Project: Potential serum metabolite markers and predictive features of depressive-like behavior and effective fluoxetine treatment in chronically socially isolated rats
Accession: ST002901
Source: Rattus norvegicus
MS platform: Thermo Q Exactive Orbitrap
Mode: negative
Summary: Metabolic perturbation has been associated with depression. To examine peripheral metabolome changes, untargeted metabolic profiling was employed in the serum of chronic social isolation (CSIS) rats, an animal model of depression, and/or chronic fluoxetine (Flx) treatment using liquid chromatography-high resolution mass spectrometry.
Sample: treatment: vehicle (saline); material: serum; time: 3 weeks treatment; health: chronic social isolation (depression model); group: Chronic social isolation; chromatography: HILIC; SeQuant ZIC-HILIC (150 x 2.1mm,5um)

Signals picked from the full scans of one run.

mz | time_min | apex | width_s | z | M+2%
333.119 | 2.89 | 1.8e4 | 19 | - | -
134.039 | 2.95 | 4.7e5 | 16 | - | -
514.012 | 2.95 | 4.6e5 | 13 | 1 | -
133.031 | 2.95 | 2.9e5 | 16 | 1 | -
138.057 | 2.95 | 2.7e5 | 16 | - | -
279.060 | 2.95 | 2.6e5 | 16 | - | -
208.066 | 2.95 | 2.5e5 | 16 | - | -
593.344 | 2.95 | 2.3e5 | 13 | - | -
227.961 | 2.95 | 1.7e5 | 16 | - | -
178.028 | 2.95 | 1.7e5 | 16 | - | -
456.061 | 2.95 | 1.7e5 | 10 | - | -
484.001 | 2.95 | 1.4e5 | 10 | - | -
129.034 | 2.95 | 1.2e5 | 19 | - | -
149.062 | 2.95 | 6.8e4 | 13 | - | -
523.328 | 2.95 | 6.8e4 | 13 | - | -
263.091 | 2.95 | 6.6e4 | 13 | - | -
68.253 | 2.95 | 6.6e4 | 13 | - | -
292.122 | 2.95 | 5.5e4 | 16 | - | -
231.088 | 2.95 | 3.8e4 | 19 | - | -
125.930 | 2.95 | 3.4e4 | 88 | - | -
419.211 | 2.95 | 3.4e4 | 16 | - | -
174.042 | 2.95 | 3.2e4 | 16 | - | -
223.065 | 2.95 | 3.1e4 | 19 | - | -
556.299 | 2.95 | 3.0e4 | 16 | - | -
96.961 | 2.95 | 2.6e4 | 19 | - | -
231.062 | 2.95 | 2.2e4 | 13 | - | -
170.047 | 2.95 | 2.1e4 | 35 | - | -
179.003 | 3.00 | 5.3e5 | 13 | - | -
268.997 | 3.00 | 5.3e5 | 13 | 1 | -
160.041 | 3.00 | 4.9e5 | 16 | - | -
258.008 | 3.00 | 3.8e5 | 13 | - | -
187.026 | 3.00 | 3.5e5 | 13 | - | -
128.042 | 3.00 | 2.6e5 | 16 | - | -
162.057 | 3.00 | 2.4e5 | 13 | - | -
190.073 | 3.00 | 1.9e5 | 19 | - | -
218.067 | 3.00 | 7.8e4 | 29 | - | -
188.057 | 3.00 | 7.2e4 | 23 | - | -
265.075 | 3.00 | 6.2e4 | 16 | - | -
143.036 | 3.00 | 4.9e4 | 13 | - | -
305.124 | 3.00 | 4.4e4 | 26 | - | -
